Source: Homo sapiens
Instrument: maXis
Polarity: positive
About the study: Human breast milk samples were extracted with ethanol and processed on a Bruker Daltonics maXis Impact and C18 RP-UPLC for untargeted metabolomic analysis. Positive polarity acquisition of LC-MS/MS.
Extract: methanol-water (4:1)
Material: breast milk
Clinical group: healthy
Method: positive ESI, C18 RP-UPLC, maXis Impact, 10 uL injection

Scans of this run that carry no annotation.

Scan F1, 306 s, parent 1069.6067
BEGIN PEAKS
110.070; I=188
169.132; I=219
183.150; I=532
197.129; I=228
198.123; I=276
211.145; I=583
226.116; I=999
226.153; I=255
280.163; I=179
298.175; I=180
323.172; I=544
327.165; I=254
339.200; I=231
354.175; I=296
381.705; I=164
436.255; I=380
453.245; I=204
470.245; I=267
487.269; I=162
511.287; I=363
512.293; I=152
533.312; I=175
583.844; I=167
624.372; I=387
640.382; I=279
640.878; I=265
641.372; I=162
697.366; I=263
729.407; I=168
753.454; I=212
873.560; I=179
893.484; I=179
905.486; I=238
946.520; I=200
952.331; I=179
1063.083; I=162
END PEAKS

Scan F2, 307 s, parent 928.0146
BEGIN PEAKS
86.100; I=129
115.092; I=140
120.080; I=123
126.054; I=174
169.131; I=184
183.150; I=580
198.127; I=176
200.139; I=131
211.142; I=432
212.145; I=136
226.085; I=116
226.118; I=999
226.154; I=168
227.119; I=138
310.207; I=154
323.172; I=404
327.166; I=123
339.199; I=222
340.162; I=129
353.223; I=109
354.180; I=305
357.210; I=128
410.235; I=126
418.758; I=111
436.251; I=208
453.247; I=175
454.249; I=121
473.784; I=140
507.224; I=134
511.285; I=128
527.317; I=152
599.295; I=139
624.367; I=301
632.375; I=124
663.412; I=121
812.439; I=125
END PEAKS

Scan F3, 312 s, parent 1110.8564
BEGIN PEAKS
120.081; I=99
169.095; I=135
169.133; I=258
181.097; I=111
183.151; I=229
197.130; I=97
198.122; I=205
209.089; I=111
211.145; I=485
226.119; I=999
227.118; I=117
268.169; I=99
282.181; I=146
323.167; I=244
327.165; I=120
339.203; I=106
340.156; I=118
340.194; I=112
354.171; I=108
356.182; I=110
367.236; I=230
408.216; I=114
410.240; I=240
436.256; I=388
437.262; I=101
453.244; I=200
470.246; I=124
480.315; I=97
511.289; I=160
549.333; I=99
566.325; I=162
598.294; I=203
624.381; I=171
625.371; I=100
697.358; I=115
776.457; I=99
END PEAKS

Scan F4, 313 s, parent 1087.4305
BEGIN PEAKS
115.086; I=248
169.132; I=240
183.148; I=470
197.127; I=223
207.112; I=154
211.145; I=372
226.118; I=999
257.118; I=155
268.128; I=515
268.169; I=227
286.143; I=260
287.139; I=170
295.174; I=222
309.160; I=195
322.177; I=157
327.159; I=214
327.199; I=283
339.202; I=164
354.176; I=227
367.231; I=176
381.219; I=248
399.228; I=199
422.236; I=188
426.224; I=180
436.251; I=621
437.252; I=165
452.292; I=148
453.248; I=191
473.236; I=148
483.285; I=165
507.241; I=159
511.290; I=196
604.327; I=182
624.367; I=214
697.370; I=229
788.422; I=156
END PEAKS

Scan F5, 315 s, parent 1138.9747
BEGIN PEAKS
110.070; I=155
120.080; I=129
129.103; I=233
169.131; I=187
183.148; I=450
197.128; I=162
198.124; I=279
211.144; I=291
226.118; I=999
226.157; I=246
227.120; I=149
257.123; I=135
268.172; I=345
309.153; I=208
323.169; I=268
339.202; I=139
340.165; I=277
340.195; I=154
354.179; I=138
365.203; I=164
367.239; I=212
368.242; I=165
410.231; I=205
422.234; I=136
436.257; I=154
437.250; I=142
453.252; I=205
470.243; I=191
480.316; I=152
511.292; I=147
566.347; I=199
567.315; I=137
572.327; I=149
598.305; I=154
624.367; I=157
862.483; I=138
END PEAKS

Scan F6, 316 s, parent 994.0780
BEGIN PEAKS
169.135; I=152
183.148; I=480
197.129; I=116
198.123; I=252
209.091; I=106
211.145; I=430
226.118; I=999
227.119; I=183
245.125; I=101
268.164; I=198
282.185; I=215
309.152; I=128
318.139; I=109
323.169; I=220
327.166; I=138
340.167; I=209
344.195; I=100
354.178; I=245
355.177; I=172
410.243; I=139
415.253; I=95
422.243; I=95
426.231; I=111
436.255; I=303
453.243; I=197
465.211; I=101
511.285; I=108
533.315; I=105
549.334; I=100
550.340; I=107
566.325; I=117
578.297; I=112
624.373; I=219
712.398; I=118
776.462; I=107
889.530; I=95
END PEAKS

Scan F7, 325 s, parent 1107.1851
BEGIN PEAKS
101.073; I=143
169.131; I=174
183.149; I=340
197.128; I=211
198.124; I=176
211.142; I=393
226.117; I=999
226.156; I=146
233.126; I=132
245.126; I=159
268.168; I=146
276.134; I=247
282.180; I=158
294.187; I=113
323.173; I=188
326.179; I=136
327.168; I=168
410.240; I=271
422.241; I=155
436.253; I=482
480.316; I=144
511.291; I=233
566.325; I=127
572.332; I=127
579.294; I=131
598.297; I=234
622.372; I=150
624.370; I=195
677.405; I=149
680.366; I=134
683.370; I=117
712.408; I=152
824.456; I=126
825.475; I=152
862.466; I=178
1059.632; I=137
END PEAKS

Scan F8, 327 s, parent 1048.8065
BEGIN PEAKS
86.096; I=153
115.084; I=151
136.081; I=140
169.129; I=179
183.148; I=554
197.129; I=227
207.112; I=124
211.142; I=601
217.133; I=154
226.119; I=999
227.121; I=131
268.166; I=240
282.178; I=123
283.180; I=131
294.184; I=129
323.167; I=174
339.163; I=168
339.201; I=238
340.164; I=144
341.159; I=123
354.179; I=229
367.235; I=210
410.245; I=166
426.235; I=145
436.256; I=294
453.241; I=261
470.244; I=184
473.238; I=153
511.293; I=212
578.316; I=145
660.869; I=121
663.408; I=138
697.367; I=142
698.368; I=125
890.532; I=143
922.481; I=175
END PEAKS

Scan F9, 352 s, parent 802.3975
BEGIN PEAKS
142.030; I=31
145.047; I=21
216.057; I=20
220.036; I=337
221.045; I=36
250.047; I=64
263.232; I=27
268.065; I=29
337.272; I=999
337.341; I=31
338.276; I=237
339.282; I=42
350.146; I=26
430.102; I=49
478.291; I=32
556.304; I=109
557.315; I=51
622.347; I=23
736.408; I=28
END PEAKS

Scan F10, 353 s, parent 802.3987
BEGIN PEAKS
98.077; I=42
152.072; I=46
184.074; I=146
193.154; I=37
198.121; I=34
220.035; I=302
238.937; I=49
245.243; I=43
250.049; I=92
268.056; I=48
272.980; I=41
294.075; I=69
325.022; I=34
337.273; I=999
338.277; I=230
350.147; I=67
367.763; I=37
380.072; I=37
395.277; I=37
430.109; I=40
448.152; I=34
456.055; I=40
466.125; I=50
517.193; I=47
525.916; I=35
556.300; I=123
556.372; I=37
557.298; I=42
572.837; I=42
587.146; I=40
618.040; I=45
622.331; I=37
668.952; I=36
695.708; I=48
718.953; I=36
802.408; I=52
END PEAKS

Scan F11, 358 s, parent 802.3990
BEGIN PEAKS
97.101; I=33
122.060; I=94
124.081; I=24
134.067; I=21
140.072; I=69
152.070; I=103
153.073; I=23
170.084; I=33
184.068; I=32
188.090; I=96
206.101; I=63
220.038; I=170
221.039; I=33
263.236; I=24
268.048; I=23
294.072; I=58
319.263; I=21
337.273; I=999
338.274; I=267
339.282; I=32
478.286; I=39
538.292; I=274
539.311; I=53
540.306; I=20
556.304; I=734
557.307; I=230
558.300; I=27
568.305; I=46
586.308; I=97
587.312; I=27
604.318; I=91
605.319; I=30
766.370; I=44
767.385; I=24
784.395; I=21
802.400; I=52
END PEAKS

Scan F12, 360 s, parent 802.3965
BEGIN PEAKS
140.068; I=77
152.068; I=151
166.028; I=34
184.072; I=58
188.093; I=111
206.105; I=84
220.041; I=95
250.047; I=34
263.232; I=39
276.060; I=56
285.145; I=41
294.074; I=107
319.258; I=38
335.259; I=48
337.273; I=999
338.278; I=369
338.361; I=35
367.075; I=38
390.138; I=47
478.290; I=37
538.289; I=219
539.287; I=39
546.749; I=35
548.780; I=34
556.303; I=935
557.306; I=240
558.307; I=45
568.304; I=50
569.314; I=38
586.312; I=155
587.311; I=72
588.311; I=36
604.326; I=57
605.326; I=48
766.381; I=77
784.388; I=40
END PEAKS

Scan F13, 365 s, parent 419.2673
BEGIN PEAKS
211.100; I=126
212.105; I=23
229.110; I=171
230.113; I=28
247.121; I=622
248.125; I=82
249.125; I=22
265.131; I=999
266.135; I=118
267.142; I=22
283.142; I=105
284.146; I=24
401.256; I=21
419.270; I=27
END PEAKS

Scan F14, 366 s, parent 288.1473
BEGIN PEAKS
81.972; I=28
90.948; I=22
100.969; I=32
102.970; I=23
127.036; I=37
136.953; I=21
149.971; I=22
150.978; I=26
156.079; I=20
167.004; I=26
173.112; I=24
199.130; I=30
205.078; I=20
211.099; I=140
215.058; I=28
229.112; I=106
230.108; I=20
245.122; I=25
247.120; I=681
248.127; I=147
250.946; I=27
263.090; I=22
265.130; I=999
265.178; I=29
266.137; I=95
268.185; I=23
269.133; I=28
283.141; I=175
286.168; I=28
END PEAKS

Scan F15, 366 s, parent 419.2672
BEGIN PEAKS
211.100; I=145
229.111; I=174
247.121; I=525
248.122; I=59
265.132; I=999
266.135; I=141
267.126; I=23
283.140; I=181
401.257; I=24
419.263; I=38
END PEAKS

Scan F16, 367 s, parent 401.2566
BEGIN PEAKS
211.102; I=105
229.110; I=185
247.087; I=28
247.121; I=545
248.125; I=37
249.154; I=72
265.132; I=999
266.136; I=92
283.143; I=110
284.146; I=24
288.146; I=23
END PEAKS

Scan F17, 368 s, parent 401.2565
BEGIN PEAKS
133.972; I=43
167.026; I=40
179.060; I=37
184.072; I=36
192.862; I=34
193.000; I=37
206.979; I=32
211.099; I=109
214.095; I=39
223.084; I=36
229.109; I=125
230.113; I=34
231.094; I=46
233.114; I=41
247.122; I=794
248.122; I=97
249.156; I=97
250.122; I=34
264.088; I=42
265.130; I=999
266.133; I=104
267.141; I=81
268.160; I=36
269.800; I=42
281.066; I=35
283.142; I=164
283.193; I=36
288.146; I=55
295.971; I=34
297.173; I=40
333.936; I=32
337.103; I=34
343.144; I=35
359.252; I=32
367.279; I=36
391.965; I=40
END PEAKS

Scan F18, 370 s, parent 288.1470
BEGIN PEAKS
102.990; I=69
103.058; I=64
107.974; I=42
113.055; I=43
116.994; I=50
121.029; I=57
128.988; I=40
136.932; I=75
147.989; I=44
151.013; I=44
161.100; I=48
204.937; I=45
211.099; I=274
213.957; I=64
216.136; I=55
229.113; I=126
231.114; I=48
242.250; I=42
247.122; I=606
248.128; I=187
249.126; I=53
250.157; I=66
265.131; I=999
266.132; I=126
269.146; I=44
273.093; I=41
283.139; I=242
END PEAKS

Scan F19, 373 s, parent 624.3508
BEGIN PEAKS
337.273; I=50
393.969; I=34
413.977; I=21
455.987; I=29
475.995; I=28
477.990; I=50
540.005; I=120
541.009; I=21
558.018; I=56
622.029; I=999
END PEAKS

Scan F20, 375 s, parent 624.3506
BEGIN PEAKS
337.276; I=21
393.972; I=44
455.986; I=31
475.994; I=23
477.988; I=60
540.006; I=132
541.010; I=21
558.013; I=40
622.029; I=999
END PEAKS

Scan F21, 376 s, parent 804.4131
BEGIN PEAKS
95.086; I=41
140.070; I=125
142.025; I=79
152.074; I=118
155.011; I=43
170.080; I=89
172.099; I=49
184.084; I=46
188.090; I=42
206.101; I=78
211.139; I=42
250.047; I=75
306.872; I=52
337.271; I=46
339.290; I=862
340.289; I=201
350.140; I=56
386.171; I=48
422.180; I=41
430.126; I=49
473.193; I=64
480.305; I=80
491.426; I=46
540.310; I=202
558.321; I=999
559.321; I=265
560.324; I=42
588.322; I=86
606.339; I=55
612.101; I=45
649.064; I=41
662.867; I=51
687.883; I=41
717.085; I=48
785.942; I=42
787.395; I=48
END PEAKS

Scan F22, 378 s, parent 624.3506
BEGIN PEAKS
136.075; I=26
154.088; I=23
172.098; I=22
234.052; I=51
337.273; I=104
338.275; I=31
393.969; I=39
413.976; I=33
415.972; I=24
455.986; I=23
475.996; I=35
477.988; I=67
540.005; I=145
558.014; I=57
570.320; I=28
571.322; I=24
622.028; I=999
END PEAKS

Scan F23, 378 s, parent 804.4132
BEGIN PEAKS
104.105; I=74
122.058; I=68
140.069; I=184
140.095; I=80
152.073; I=122
157.012; I=66
170.076; I=75
188.094; I=182
195.074; I=60
220.036; I=180
293.163; I=67
339.218; I=81
339.289; I=999
340.296; I=162
343.103; I=67
364.144; I=67
367.171; I=63
377.658; I=78
385.060; I=67
393.023; I=71
393.303; I=62
419.264; I=63
480.304; I=78
487.572; I=66
509.968; I=71
521.637; I=80
540.300; I=143
558.321; I=606
559.324; I=214
561.472; I=75
570.461; I=68
588.325; I=127
589.334; I=60
606.340; I=93
710.965; I=84
721.102; I=61
END PEAKS

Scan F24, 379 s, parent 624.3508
BEGIN PEAKS
234.052; I=23
331.955; I=20
337.274; I=91
393.970; I=32
455.987; I=35
475.996; I=29
477.988; I=66
540.005; I=167
541.010; I=23
558.014; I=38
570.319; I=22
622.028; I=999
END PEAKS

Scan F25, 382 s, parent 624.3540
BEGIN PEAKS
337.273; I=27
393.968; I=27
455.983; I=22
475.991; I=33
477.989; I=67
540.007; I=122
541.007; I=22
558.017; I=29
622.028; I=999
END PEAKS

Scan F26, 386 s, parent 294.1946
BEGIN PEAKS
82.075; I=36
82.983; I=54
84.961; I=50
95.094; I=34
99.100; I=40
107.050; I=60
109.101; I=87
112.990; I=142
121.033; I=66
123.114; I=36
126.043; I=34
128.984; I=45
131.001; I=209
132.002; I=45
147.118; I=37
149.012; I=719
167.023; I=377
185.033; I=64
187.118; I=47
199.911; I=38
201.189; I=38
209.099; I=41
223.049; I=180
224.050; I=37
224.975; I=41
239.126; I=64
239.156; I=38
240.133; I=99
251.124; I=43
257.141; I=382
257.210; I=38
258.148; I=38
259.125; I=36
275.152; I=999
275.271; I=41
276.155; I=287
END PEAKS

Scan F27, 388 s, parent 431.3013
BEGIN PEAKS
93.019; I=73
96.093; I=88
109.099; I=210
110.105; I=66
112.028; I=304
131.001; I=484
141.050; I=64
147.038; I=68
149.008; I=536
149.061; I=117
167.025; I=350
183.174; I=196
203.109; I=177
203.218; I=66
208.964; I=67
212.112; I=113
223.049; I=587
225.044; I=87
239.132; I=371
243.065; I=67
243.119; I=64
257.140; I=178
257.209; I=75
274.949; I=79
275.152; I=999
277.156; I=120
293.161; I=483
294.194; I=280
294.695; I=174
331.179; I=679
332.185; I=126
332.299; I=67
333.252; I=64
339.046; I=84
349.191; I=534
350.197; I=115
END PEAKS

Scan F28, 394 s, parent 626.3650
BEGIN PEAKS
97.103; I=37
121.101; I=52
188.091; I=34
213.983; I=49
234.050; I=79
257.144; I=38
275.159; I=52
276.156; I=65
291.935; I=48
293.161; I=34
311.336; I=31
329.251; I=36
331.173; I=49
339.286; I=254
340.292; I=69
341.298; I=39
349.156; I=44
349.200; I=34
352.941; I=39
371.084; I=30
402.206; I=30
414.975; I=59
415.971; I=36
460.032; I=32
477.100; I=31
477.984; I=32
478.992; I=80
494.119; I=32
497.230; I=30
539.996; I=67
541.006; I=73
560.055; I=32
622.013; I=80
623.032; I=999
624.033; I=291
624.098; I=46
END PEAKS

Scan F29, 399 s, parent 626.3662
BEGIN PEAKS
136.078; I=113
137.137; I=41
140.981; I=34
154.085; I=89
154.132; I=45
172.097; I=142
190.105; I=78
234.052; I=383
234.095; I=37
249.014; I=46
290.080; I=54
294.949; I=47
312.965; I=36
313.163; I=42
331.172; I=35
339.286; I=790
340.289; I=259
341.295; I=35
393.975; I=71
435.990; I=37
457.003; I=35
477.004; I=34
477.027; I=40
478.000; I=48
540.000; I=79
541.008; I=122
542.012; I=56
554.319; I=165
555.341; I=46
572.329; I=380
573.331; I=143
576.031; I=37
596.537; I=35
622.024; I=77
623.030; I=999
624.031; I=395
END PEAKS

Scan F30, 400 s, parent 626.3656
BEGIN PEAKS
107.088; I=40
109.099; I=38
114.058; I=40
136.075; I=175
154.084; I=196
155.086; I=64
172.096; I=85
175.150; I=35
234.052; I=114
247.930; I=35
263.947; I=37
265.260; I=58
276.068; I=45
289.935; I=46
290.936; I=42
308.084; I=74
339.289; I=531
340.292; I=165
353.964; I=38
354.966; I=36
394.977; I=53
416.974; I=38
456.991; I=60
464.447; I=34
477.001; I=52
478.977; I=34
480.013; I=36
541.003; I=135
554.330; I=91
555.326; I=85
559.005; I=55
572.332; I=169
573.332; I=51
623.030; I=999
623.107; I=44
624.030; I=273
END PEAKS

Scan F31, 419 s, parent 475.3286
BEGIN PEAKS
239.133; I=159
257.141; I=233
258.142; I=24
275.152; I=999
276.155; I=182
277.161; I=27
293.163; I=475
294.170; I=39
311.175; I=47
313.176; I=22
END PEAKS

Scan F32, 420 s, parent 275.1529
BEGIN PEAKS
95.020; I=18
104.906; I=12
116.986; I=16
119.015; I=17
123.104; I=14
135.117; I=12
189.045; I=18
201.071; I=12
203.063; I=15
206.039; I=18
213.075; I=12
221.892; I=13
223.092; I=12
223.150; I=13
234.111; I=12
235.121; I=14
239.131; I=203
240.135; I=20
241.168; I=24
257.144; I=277
257.189; I=15
258.143; I=29
259.173; I=27
260.123; I=12
275.153; I=999
END PEAKS

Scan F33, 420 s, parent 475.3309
BEGIN PEAKS
239.131; I=156
251.049; I=32
257.142; I=251
275.153; I=999
276.157; I=67
277.150; I=27
293.163; I=425
294.170; I=56
295.158; I=23
311.172; I=41
457.308; I=22
475.333; I=20
END PEAKS

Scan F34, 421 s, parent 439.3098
BEGIN PEAKS
147.128; I=24
239.130; I=213
244.142; I=28
257.142; I=260
258.144; I=31
275.152; I=999
275.201; I=23
276.157; I=150
293.162; I=555
294.168; I=64
311.172; I=58
340.238; I=27
437.202; I=25
END PEAKS

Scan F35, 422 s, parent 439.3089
BEGIN PEAKS
141.963; I=20
153.030; I=20
165.953; I=23
219.194; I=27
239.132; I=161
257.143; I=350
258.140; I=61
263.101; I=21
271.125; I=28
273.102; I=22
275.153; I=999
276.159; I=128
277.159; I=20
284.079; I=22
287.051; I=29
291.119; I=22
293.161; I=426
294.165; I=59
295.159; I=20
307.158; I=21
311.172; I=91
313.194; I=32
374.317; I=22
419.165; I=37
437.197; I=28
END PEAKS

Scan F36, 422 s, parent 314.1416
BEGIN PEAKS
95.084; I=49
105.035; I=101
107.086; I=50
113.099; I=55
119.082; I=55
129.026; I=62
131.004; I=61
145.010; I=48
149.008; I=60
149.057; I=104
153.127; I=64
163.982; I=48
174.990; I=82
185.025; I=48
223.152; I=60
239.130; I=284
240.136; I=67
242.900; I=53
245.144; I=45
253.100; I=44
257.141; I=382
258.151; I=45
269.089; I=84
271.099; I=55
272.099; I=45
274.125; I=57
275.153; I=999
276.159; I=178
277.179; I=50
278.081; I=45
293.162; I=570
294.169; I=86
295.168; I=65
303.164; I=51
309.140; I=72
311.176; I=45
END PEAKS

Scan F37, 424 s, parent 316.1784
BEGIN PEAKS
70.958; I=42
117.083; I=57
118.969; I=40
121.066; I=57
132.974; I=40
142.980; I=43
148.963; I=69
149.060; I=155
151.026; I=40
162.979; I=51
165.128; I=54
170.090; I=49
174.951; I=46
177.001; I=40
179.006; I=44
189.006; I=47
191.032; I=43
223.153; I=49
225.014; I=39
225.044; I=40
239.130; I=341
243.121; I=57
253.098; I=67
257.143; I=395
257.206; I=52
258.146; I=67
271.089; I=51
275.153; I=999
276.155; I=289
276.255; I=44
278.194; I=50
293.163; I=668
294.163; I=42
297.165; I=45
311.176; I=104
316.177; I=44
END PEAKS

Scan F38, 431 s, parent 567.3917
BEGIN PEAKS
265.149; I=38
267.163; I=108
268.160; I=22
283.159; I=170
284.160; I=28
285.174; I=209
286.180; I=51
291.228; I=22
301.167; I=530
303.184; I=999
304.146; I=21
304.185; I=148
305.184; I=27
321.198; I=178
339.217; I=31
341.201; I=61
357.231; I=79
358.230; I=22
359.211; I=123
360.208; I=33
565.337; I=54
567.392; I=176
END PEAKS

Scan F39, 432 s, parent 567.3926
BEGIN PEAKS
264.068; I=36
265.146; I=92
267.161; I=105
268.163; I=42
283.156; I=226
284.158; I=46
285.175; I=323
285.237; I=30
286.177; I=39
296.909; I=21
301.167; I=492
302.172; I=69
303.183; I=999
304.188; I=215
307.178; I=22
321.193; I=176
322.195; I=32
322.227; I=28
323.030; I=21
329.194; I=29
339.209; I=30
341.204; I=54
359.212; I=56
361.178; I=25
361.211; I=41
365.232; I=25
422.802; I=24
565.336; I=22
567.393; I=211
END PEAKS

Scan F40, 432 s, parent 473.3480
BEGIN PEAKS
95.085; I=100
109.100; I=32
112.028; I=222
119.001; I=52
121.033; I=54
123.114; I=32
131.002; I=131
149.010; I=194
167.021; I=155
185.036; I=68
189.116; I=51
211.204; I=91
217.126; I=519
223.048; I=892
224.048; I=38
225.052; I=60
226.134; I=53
267.162; I=231
268.172; I=71
285.171; I=230
285.241; I=137
286.178; I=52
303.184; I=999
304.188; I=75
307.178; I=42
321.195; I=175
322.226; I=650
322.728; I=199
323.229; I=100
331.228; I=35
341.199; I=50
359.211; I=591
360.216; I=76
377.220; I=501
378.221; I=87
381.209; I=36
END PEAKS
